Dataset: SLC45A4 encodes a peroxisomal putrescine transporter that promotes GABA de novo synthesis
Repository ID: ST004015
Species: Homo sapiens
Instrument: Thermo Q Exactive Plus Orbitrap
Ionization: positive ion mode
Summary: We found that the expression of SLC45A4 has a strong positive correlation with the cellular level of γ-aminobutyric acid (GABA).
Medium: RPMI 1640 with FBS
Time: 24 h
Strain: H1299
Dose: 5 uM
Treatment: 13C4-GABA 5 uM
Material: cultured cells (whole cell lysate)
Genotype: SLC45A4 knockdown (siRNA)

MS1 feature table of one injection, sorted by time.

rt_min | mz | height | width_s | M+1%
18.07 | 210.170 | 2.5e5 | 843 | -
18.07 | 250.177 | 3.4e4 | 149 | -
18.07 | 181.133 | 4.8e4 | 236 | -
18.08 | 122.096 | 7.6e4 | 49 | -
18.08 | 337.212 | 3.6e4 | 231 | -
18.08 | 157.083 | 8.0e4 | 172 | -
18.11 | 316.920 | 6.5e4 | 69 | -
18.11 | 162.091 | 4.9e4 | 47 | -
18.11 | 721.505 | 3.5e4 | 15 | 64
18.12 | 250.949 | 1.7e5 | 71 | -
18.12 | 154.122 | 3.5e4 | 278 | -
18.13 | 174.149 | 5.6e4 | 160 | -
18.14 | 262.113 | 3.5e4 | 113 | -
18.14 | 130.123 | 3.4e4 | 285 | -
18.17 | 326.378 | 4.0e4 | 21 | -
18.17 | 684.202 | 4.4e4 | 18 | -
18.17 | 358.918 | 3.6e4 | 98 | -
18.18 | 304.299 | 5.1e4 | 15 | -
18.19 | 156.138 | 1.5e5 | 153 | -
18.19 | 226.988 | 1.4e5 | 72 | -
18.22 | 332.331 | 4.1e4 | 14 | -
18.22 | 294.938 | 4.1e4 | 65 | -
18.22 | 760.219 | 3.6e4 | 17 | -
18.25 | 758.220 | 6.1e4 | 14 | 66
18.25 | 296.918 | 1.2e5 | 191 | -
18.28 | 244.263 | 4.0e4 | 25 | -
18.29 | 698.254 | 3.7e4 | 18 | 59
18.30 | 380.900 | 5.5e4 | 84 | -
18.31 | 182.165 | 3.4e4 | 105 | -
18.33 | 312.362 | 4.4e4 | 26 | -
18.36 | 274.936 | 4.7e4 | 212 | -
18.38 | 274.910 | 1.0e5 | 185 | -
18.39 | 318.900 | 9.2e4 | 177 | -
18.41 | 202.180 | 1.4e5 | 122 | -
18.42 | 340.882 | 3.5e4 | 183 | -
18.53 | 184.889 | 5.8e4 | 98 | -
18.60 | 337.104 | 7.4e4 | 136 | -
18.80 | 209.153 | 3.6e4 | 203 | -
18.84 | 408.308 | 6.3e4 | 205 | -
18.84 | 158.190 | 5.4e4 | 47 | -
18.85 | 233.078 | 7.0e4 | 161 | -
18.89 | 284.185 | 8.8e4 | 161 | -
18.95 | 162.907 | 7.1e4 | 112 | -
18.95 | 214.984 | 4.9e4 | 126 | -
18.95 | 193.002 | 6.8e4 | 174 | -
18.98 | 228.195 | 2.5e5 | 230 | -
19.04 | 244.190 | 9.6e4 | 200 | -
19.05 | 217.107 | 1.7e5 | 331 | -
19.16 | 406.279 | 2.0e5 | 67 | 25
19.16 | 196.154 | 7.9e4 | 67 | -
19.16 | 238.201 | 7.6e4 | 62 | -
19.18 | 198.185 | 5.5e4 | 226 | -
19.18 | 431.384 | 3.5e4 | 71 | -
19.18 | 388.211 | 5.7e4 | 99 | -
19.19 | 322.186 | 6.9e4 | 226 | -
19.20 | 240.180 | 6.3e4 | 135 | -
19.24 | 219.174 | 1.0e5 | 181 | -
19.24 | 208.934 | 5.7e4 | 138 | -
19.26 | 226.180 | 1.6e5 | 190 | -
19.32 | 230.916 | 6.5e4 | 140 | -
19.41 | 80.948 | 5.0e4 | 205 | -
19.46 | 131.162 | 6.8e4 | 63 | -
19.46 | 182.190 | 3.6e4 | 49 | -
19.49 | 288.289 | 1.3e5 | 212 | -
19.50 | 144.175 | 1.0e5 | 90 | -
19.63 | 250.891 | 5.4e4 | 216 | -
19.69 | 183.149 | 3.6e4 | 15 | -
19.80 | 229.962 | 7.6e4 | 217 | -
19.80 | 124.076 | 6.7e4 | 189 | -
19.86 | 179.128 | 3.6e4 | 215 | -
19.86 | 184.920 | 7.3e4 | 232 | -
20.02 | 253.923 | 1.0e5 | 171 | -
20.05 | 213.931 | 8.8e4 | 175 | -
20.10 | 147.959 | 8.3e4 | 174 | -
20.13 | 295.934 | 5.3e4 | 203 | -
20.21 | 319.895 | 8.3e4 | 172 | -
20.27 | 297.913 | 5.1e4 | 159 | -
20.31 | 81.045 | 8.0e4 | 221 | -
20.37 | 381.895 | 3.5e4 | 157 | -
20.41 | 298.908 | 4.8e4 | 137 | -
20.42 | 116.107 | 1.8e5 | 218 | -
20.43 | 192.944 | 7.6e4 | 159 | -
20.49 | 232.937 | 6.9e4 | 143 | -
20.54 | 204.939 | 5.3e4 | 146 | -
20.59 | 103.131 | 4.8e4 | 44 | -
20.67 | 178.134 | 4.9e4 | 37 | -
20.77 | 116.144 | 4.8e4 | 38 | -
20.94 | 133.076 | 8.4e4 | 31 | -
21.05 | 158.154 | 1.8e5 | 222 | -
21.44 | 128.143 | 6.7e4 | 22 | -
21.46 | 217.106 | 9.8e4 | 8 | -
21.48 | 73.077 | 1.2e5 | 21 | -
21.65 | 75.100 | 4.8e4 | 25 | -
21.75 | 119.126 | 7.0e4 | 22 | -
